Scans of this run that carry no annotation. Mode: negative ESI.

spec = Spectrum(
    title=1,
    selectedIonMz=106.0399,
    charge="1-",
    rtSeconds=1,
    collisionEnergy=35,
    peaks=[(59.9953,2),(64.0180,11),(65.0133,13),(79.0289,1),(106.0398,100)]
)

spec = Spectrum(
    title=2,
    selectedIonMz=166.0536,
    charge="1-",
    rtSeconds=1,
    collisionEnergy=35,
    peaks=[(79.9561,47),(80.9639,4),(166.0534,100)]
)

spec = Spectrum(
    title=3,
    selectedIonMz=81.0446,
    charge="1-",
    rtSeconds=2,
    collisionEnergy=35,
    peaks=[(64.0180,5),(65.0133,18),(81.0445,100)]
)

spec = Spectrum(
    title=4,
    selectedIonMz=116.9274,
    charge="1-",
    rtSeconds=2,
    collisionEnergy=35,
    peaks=[(73.0282,1),(90.0086,2),(99.9245,19),(116.9273,100)]
)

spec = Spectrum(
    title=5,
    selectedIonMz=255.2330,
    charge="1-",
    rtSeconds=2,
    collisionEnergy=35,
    peaks=[(255.2327,100)]
)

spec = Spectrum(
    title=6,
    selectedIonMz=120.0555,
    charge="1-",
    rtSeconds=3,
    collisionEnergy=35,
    peaks=[(61.9099,1),(61.9871,7),(65.0133,2),(79.0289,5),(102.9222,2),(120.0555,100)]
)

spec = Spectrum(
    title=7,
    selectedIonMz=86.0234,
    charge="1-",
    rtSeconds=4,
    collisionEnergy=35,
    peaks=[(56.9322,9),(64.0732,9),(64.9759,9),(86.0234,100)]
)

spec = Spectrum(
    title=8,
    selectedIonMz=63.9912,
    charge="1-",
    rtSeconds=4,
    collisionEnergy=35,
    peaks=[(63.9612,1),(63.9914,100)]
)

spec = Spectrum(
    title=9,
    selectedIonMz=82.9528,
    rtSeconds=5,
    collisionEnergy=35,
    peaks=[(66.9580,5),(82.9529,100)]
)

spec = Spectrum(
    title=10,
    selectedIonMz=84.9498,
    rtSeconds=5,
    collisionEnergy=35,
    peaks=[(68.9550,5),(84.9499,100)]
)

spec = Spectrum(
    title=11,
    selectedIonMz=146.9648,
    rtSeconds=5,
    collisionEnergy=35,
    peaks=[(61.9871,100),(105.0446,2),(119.0239,1),(120.0556,1)]
)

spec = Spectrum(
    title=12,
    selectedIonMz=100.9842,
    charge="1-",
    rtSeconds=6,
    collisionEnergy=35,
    peaks=[(56.9946,100),(58.0285,21),(60.9919,65),(61.9872,16),(62.9608,14),(74.9925,19),(81.9548,13),(81.9778,14),(82.0609,15)]
)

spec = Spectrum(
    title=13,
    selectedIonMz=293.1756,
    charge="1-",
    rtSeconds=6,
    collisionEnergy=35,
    peaks=[(61.9871,22),(71.0126,7),(79.9561,2),(82.0349,1),(96.9589,3),(112.0447,1),(135.8424,2),(146.9649,17),(192.1151,5),(193.1593,3),(203.9699,2),(218.0942,2),(220.1464,50),(221.1542,100),(235.1205,2),(235.1346,2),(236.1050,96),(236.1251,4),(293.1776,29)]
)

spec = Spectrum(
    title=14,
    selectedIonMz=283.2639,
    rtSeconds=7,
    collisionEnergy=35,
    peaks=[(283.2642,100)]
)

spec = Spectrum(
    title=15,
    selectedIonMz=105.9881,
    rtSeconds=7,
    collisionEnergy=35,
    peaks=[(59.9953,100),(64.0180,41),(65.0133,53),(79.0290,3),(105.9882,14)]
)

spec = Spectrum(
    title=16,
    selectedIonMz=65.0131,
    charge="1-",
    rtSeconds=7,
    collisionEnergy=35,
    peaks=[(64.0054,2),(64.9690,1),(64.9883,1),(65.0133,100)]
)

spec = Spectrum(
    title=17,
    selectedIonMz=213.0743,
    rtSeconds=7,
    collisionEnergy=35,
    peaks=[(63.9612,10),(64.9690,19),(65.9684,1),(66.9649,1),(91.9799,1),(92.0493,3),(93.0526,3),(136.0427,3),(137.0464,2),(141.0005,4),(142.0041,5),(146.0969,1),(147.0998,7),(148.1121,1),(149.1155,12),(156.0116,2),(157.0152,2),(213.0779,100)]
)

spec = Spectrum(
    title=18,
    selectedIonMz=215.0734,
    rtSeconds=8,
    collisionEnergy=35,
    peaks=[(64.9690,1),(65.9570,12),(66.9648,20),(92.0494,2),(93.0526,4),(93.9757,1),(94.0366,1),(119.8996,1),(138.0386,2),(139.0419,2),(142.9963,4),(143.0060,1),(143.9997,5),(144.0079,5),(147.0999,8),(149.1154,12),(158.0074,1),(159.0107,2),(171.0193,1),(180.8056,1),(215.0736,100)]
)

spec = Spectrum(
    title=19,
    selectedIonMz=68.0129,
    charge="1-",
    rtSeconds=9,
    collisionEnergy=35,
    peaks=[(50.0024,38),(52.2796,1),(65.3994,1),(65.6072,1),(65.9973,3),(68.0129,100)]
)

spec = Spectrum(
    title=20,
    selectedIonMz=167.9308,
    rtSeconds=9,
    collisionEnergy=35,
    peaks=[(61.9871,74),(81.9519,11),(82.9529,100),(167.9307,3)]
)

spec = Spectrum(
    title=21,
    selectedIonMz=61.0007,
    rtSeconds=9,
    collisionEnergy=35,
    peaks=[(60.9918,100)]
)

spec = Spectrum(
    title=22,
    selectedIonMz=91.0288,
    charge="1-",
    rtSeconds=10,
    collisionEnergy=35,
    peaks=[(50.0024,27),(59.0126,2),(59.9660,3),(64.0180,6),(68.9910,1),(72.0104,2),(74.9895,28),(75.9611,4),(91.0289,100)]
)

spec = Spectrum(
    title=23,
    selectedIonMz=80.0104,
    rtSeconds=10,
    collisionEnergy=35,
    peaks=[(50.3843,52),(52.8844,46),(53.3336,46),(56.3767,45),(57.6881,45),(61.9694,100),(63.6777,63),(64.1597,46),(66.2213,50),(69.2189,55),(72.1961,57),(72.2618,68),(75.5665,59)]
)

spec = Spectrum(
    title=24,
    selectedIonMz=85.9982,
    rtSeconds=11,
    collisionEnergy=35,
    peaks=[(65.9345,2),(85.9983,100)]
)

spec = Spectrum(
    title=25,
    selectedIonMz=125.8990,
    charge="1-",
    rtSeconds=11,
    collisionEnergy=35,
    peaks=[(60.0852,4),(86.9995,4),(125.8987,100)]
)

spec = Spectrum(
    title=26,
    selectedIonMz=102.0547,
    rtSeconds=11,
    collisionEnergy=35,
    peaks=[(61.9871,51),(65.9032,4),(73.0282,73),(94.0793,4),(102.0548,100)]
)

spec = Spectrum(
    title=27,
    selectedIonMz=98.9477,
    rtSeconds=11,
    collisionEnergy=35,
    peaks=[(65.9438,1),(82.9529,1),(98.9478,100)]
)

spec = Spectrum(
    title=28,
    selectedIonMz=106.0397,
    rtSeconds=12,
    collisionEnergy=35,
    peaks=[(59.9953,17),(64.0180,12),(65.0133,13),(106.0398,100)]
)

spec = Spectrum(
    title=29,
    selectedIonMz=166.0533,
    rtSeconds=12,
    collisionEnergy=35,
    peaks=[(79.9561,48),(80.9639,4),(166.0534,100)]
)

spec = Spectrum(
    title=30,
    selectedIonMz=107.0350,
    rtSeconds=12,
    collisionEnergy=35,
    peaks=[(64.0054,4),(64.0180,1),(65.0133,94),(65.9973,2),(66.0086,5),(66.0166,2),(66.0337,1),(107.0351,100)]
)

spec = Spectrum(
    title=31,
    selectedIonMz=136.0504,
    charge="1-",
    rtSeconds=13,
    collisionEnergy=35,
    peaks=[(65.0133,48),(75.0543,25),(95.0238,32),(96.0316,27),(109.0394,30),(118.0397,31),(126.9992,25),(127.1036,25),(136.0504,100)]
)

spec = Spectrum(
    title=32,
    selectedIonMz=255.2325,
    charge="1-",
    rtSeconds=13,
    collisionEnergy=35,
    peaks=[(255.2327,100)]
)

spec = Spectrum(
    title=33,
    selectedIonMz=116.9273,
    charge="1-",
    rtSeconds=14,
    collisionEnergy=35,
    peaks=[(73.0282,1),(90.0086,1),(99.9246,18),(116.9274,100)]
)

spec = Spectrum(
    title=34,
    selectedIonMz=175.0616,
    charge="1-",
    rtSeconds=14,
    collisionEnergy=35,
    peaks=[(65.0133,71),(69.0944,29),(78.0611,30),(78.9378,25),(106.0399,33),(107.1212,26),(114.9283,25),(115.9326,25),(132.0553,39),(133.0398,72),(133.0509,71),(134.0348,80),(148.0506,65),(172.8193,24),(175.0615,100)]
)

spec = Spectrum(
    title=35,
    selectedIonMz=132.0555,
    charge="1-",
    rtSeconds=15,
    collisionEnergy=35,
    peaks=[(50.0023,6),(64.0180,6),(65.0132,18),(67.0289,71),(76.9977,4),(77.0133,7),(81.0446,19),(90.0336,5),(91.0289,100),(93.0002,9),(93.0958,4),(105.0446,30),(106.9337,4),(132.0556,89)]
)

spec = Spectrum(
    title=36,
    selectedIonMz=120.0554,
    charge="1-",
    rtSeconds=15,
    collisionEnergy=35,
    peaks=[(61.9872,7),(65.9972,3),(71.9535,2),(79.0289,4),(93.0333,4),(107.1257,3),(114.8435,2),(120.0556,100)]
)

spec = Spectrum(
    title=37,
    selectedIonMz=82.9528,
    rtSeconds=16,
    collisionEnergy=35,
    peaks=[(66.9580,5),(82.9529,100)]
)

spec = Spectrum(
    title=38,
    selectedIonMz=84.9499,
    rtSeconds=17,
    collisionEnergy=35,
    peaks=[(68.9550,5),(84.9499,100)]
)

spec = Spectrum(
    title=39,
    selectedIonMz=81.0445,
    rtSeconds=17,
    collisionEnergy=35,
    peaks=[(64.0180,6),(65.0133,19),(81.0445,100)]
)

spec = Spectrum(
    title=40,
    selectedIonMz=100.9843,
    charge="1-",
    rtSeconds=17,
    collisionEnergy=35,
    peaks=[(56.9945,100),(58.0286,22),(60.0696,10),(60.9919,62),(65.8978,12),(67.0316,13),(74.9490,11),(74.9924,17),(84.9499,21)]
)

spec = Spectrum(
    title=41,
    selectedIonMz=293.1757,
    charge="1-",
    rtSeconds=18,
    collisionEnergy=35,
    peaks=[(61.9871,13),(68.9590,1),(71.0126,8),(71.9696,2),(79.9561,3),(80.0055,1),(96.9589,2),(146.8524,1),(146.9652,6),(192.1150,6),(194.1615,1),(207.1382,2),(218.0944,2),(220.0687,5),(220.1463,43),(221.1542,100),(221.7673,1),(236.1051,76),(293.1771,25)]
)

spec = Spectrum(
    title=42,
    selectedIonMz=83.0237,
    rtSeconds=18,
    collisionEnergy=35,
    peaks=[(66.9580,100),(83.0238,94)]
)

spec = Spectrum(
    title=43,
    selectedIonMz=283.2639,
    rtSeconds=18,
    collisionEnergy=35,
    peaks=[(283.2641,100)]
)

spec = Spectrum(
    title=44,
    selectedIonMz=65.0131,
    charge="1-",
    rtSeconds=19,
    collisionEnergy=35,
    peaks=[(64.0054,2),(64.9690,2),(65.0133,100)]
)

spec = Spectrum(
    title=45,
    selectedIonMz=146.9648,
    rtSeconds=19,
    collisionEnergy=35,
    peaks=[(61.9871,100),(75.0860,1)]
)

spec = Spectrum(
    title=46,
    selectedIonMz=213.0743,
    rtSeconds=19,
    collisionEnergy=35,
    peaks=[(63.9612,10),(64.9690,21),(65.9684,2),(66.9649,1),(92.0493,3),(93.0527,3),(136.0427,2),(137.0463,2),(141.0005,4),(142.0042,5),(146.0964,1),(147.0998,7),(148.1122,1),(149.1155,12),(156.0116,2),(157.0153,2),(213.0780,100)]
)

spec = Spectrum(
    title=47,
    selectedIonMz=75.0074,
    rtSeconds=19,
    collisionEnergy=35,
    peaks=[(59.1552,4),(59.9660,16),(60.7772,4),(75.0075,100)]
)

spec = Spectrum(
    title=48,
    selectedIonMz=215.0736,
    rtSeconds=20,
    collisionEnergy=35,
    peaks=[(64.9691,1),(65.9570,9),(66.9648,21),(81.9519,1),(92.0494,2),(93.0528,4),(93.9756,1),(94.0366,1),(104.0181,1),(127.0692,1),(138.0382,2),(139.0417,2),(142.9962,4),(143.9997,5),(144.0079,3),(147.0998,7),(149.1155,12),(158.0073,2),(159.0106,1),(171.0185,1),(172.0031,1),(215.0736,100)]
)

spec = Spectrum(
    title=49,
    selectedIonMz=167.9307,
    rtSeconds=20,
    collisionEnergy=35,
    peaks=[(61.9871,78),(81.9518,14),(81.9603,2),(82.9529,100),(153.0055,1),(167.9308,3)]
)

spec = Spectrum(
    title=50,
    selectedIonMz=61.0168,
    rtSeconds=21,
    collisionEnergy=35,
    peaks=[(60.9919,100)]
)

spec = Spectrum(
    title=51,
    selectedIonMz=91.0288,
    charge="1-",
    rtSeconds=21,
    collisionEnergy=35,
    peaks=[(50.0024,26),(59.0126,3),(59.9661,3),(64.0181,6),(64.0834,2),(65.0133,2),(67.8855,1),(74.9895,24),(75.9610,3),(91.0289,100)]
)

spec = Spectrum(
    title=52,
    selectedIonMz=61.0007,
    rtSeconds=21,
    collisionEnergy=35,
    peaks=[(60.9918,100)]
)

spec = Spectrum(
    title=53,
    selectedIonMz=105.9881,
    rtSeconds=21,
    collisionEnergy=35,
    peaks=[(58.9157,4),(59.9953,100),(61.9872,4),(64.0180,64),(65.0133,97),(82.9665,5),(86.9664,4),(105.9882,11)]
)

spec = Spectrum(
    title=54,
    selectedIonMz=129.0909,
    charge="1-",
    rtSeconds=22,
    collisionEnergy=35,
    peaks=[(50.2064,14),(59.6526,14),(62.6977,15),(68.8300,14),(69.5132,14),(75.6055,17),(94.2318,18),(95.2248,15),(99.0621,17),(129.0910,100)]
)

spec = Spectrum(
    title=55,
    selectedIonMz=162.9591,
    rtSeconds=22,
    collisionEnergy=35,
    peaks=[(56.9945,100),(61.9872,5),(65.0132,1),(66.0086,2),(78.9178,2),(80.0107,2),(81.0445,3),(82.0398,7),(95.0602,3),(97.0397,2),(100.9842,2),(110.0444,1),(118.9913,2),(120.0431,2),(120.0554,2),(121.0508,26),(122.9664,38),(127.0942,2),(135.0441,2),(136.0507,5),(140.9771,30),(162.9591,10)]
)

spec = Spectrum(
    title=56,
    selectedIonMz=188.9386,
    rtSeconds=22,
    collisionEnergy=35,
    peaks=[(56.9945,80),(59.9840,13),(64.9016,1),(65.0132,3),(71.9119,2),(80.0106,2),(82.0396,2),(82.9529,63),(102.0546,2),(106.0397,3),(113.9488,1),(114.9638,2),(147.0666,3),(162.9591,2),(179.1472,2),(188.9386,100)]
)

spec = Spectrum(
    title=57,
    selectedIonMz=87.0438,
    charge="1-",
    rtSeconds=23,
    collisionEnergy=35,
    peaks=[(51.7665,3),(56.1425,2),(62.8294,3),(65.8639,3),(71.7662,3),(87.0439,100)]
)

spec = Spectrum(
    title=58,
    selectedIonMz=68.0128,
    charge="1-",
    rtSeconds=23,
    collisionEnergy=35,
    peaks=[(50.0024,37),(50.0284,1),(51.6079,1),(58.4988,1),(59.0369,1),(60.9266,1),(65.9973,3),(66.0585,1),(68.0129,100)]
)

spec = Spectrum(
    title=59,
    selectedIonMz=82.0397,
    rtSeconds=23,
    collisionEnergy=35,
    peaks=[(64.0181,10),(65.9973,13),(66.0086,8),(66.0166,9),(66.9580,41),(82.0398,100)]
)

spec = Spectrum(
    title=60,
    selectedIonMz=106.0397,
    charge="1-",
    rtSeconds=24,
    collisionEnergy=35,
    peaks=[(59.9953,16),(64.0180,12),(65.0133,15),(72.9495,1),(104.1442,1),(106.0398,100)]
)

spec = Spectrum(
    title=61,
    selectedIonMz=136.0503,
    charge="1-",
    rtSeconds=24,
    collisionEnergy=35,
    peaks=[(60.0652,46),(65.9972,72),(79.0971,46),(102.0204,52),(118.0402,56),(123.8503,47),(125.9653,46),(127.0630,58),(136.0508,100)]
)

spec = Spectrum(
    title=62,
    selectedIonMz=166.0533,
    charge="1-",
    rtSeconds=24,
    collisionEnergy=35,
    peaks=[(79.9561,46),(80.9639,4),(166.0534,100)]
)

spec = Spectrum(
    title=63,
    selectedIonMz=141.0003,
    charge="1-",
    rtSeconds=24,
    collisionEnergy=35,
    peaks=[(63.9612,37),(71.9027,6),(74.9926,100),(91.0771,7),(91.9282,6),(141.0007,29)]
)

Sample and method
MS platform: Q Exactive
Run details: method: HILIC negative mode DDA; run type: pooled QC; chromatography: HILIC; SeQuant ZIC- pHILIC (150 x 2.1mm,5um); material: Marine particulate matter
Study: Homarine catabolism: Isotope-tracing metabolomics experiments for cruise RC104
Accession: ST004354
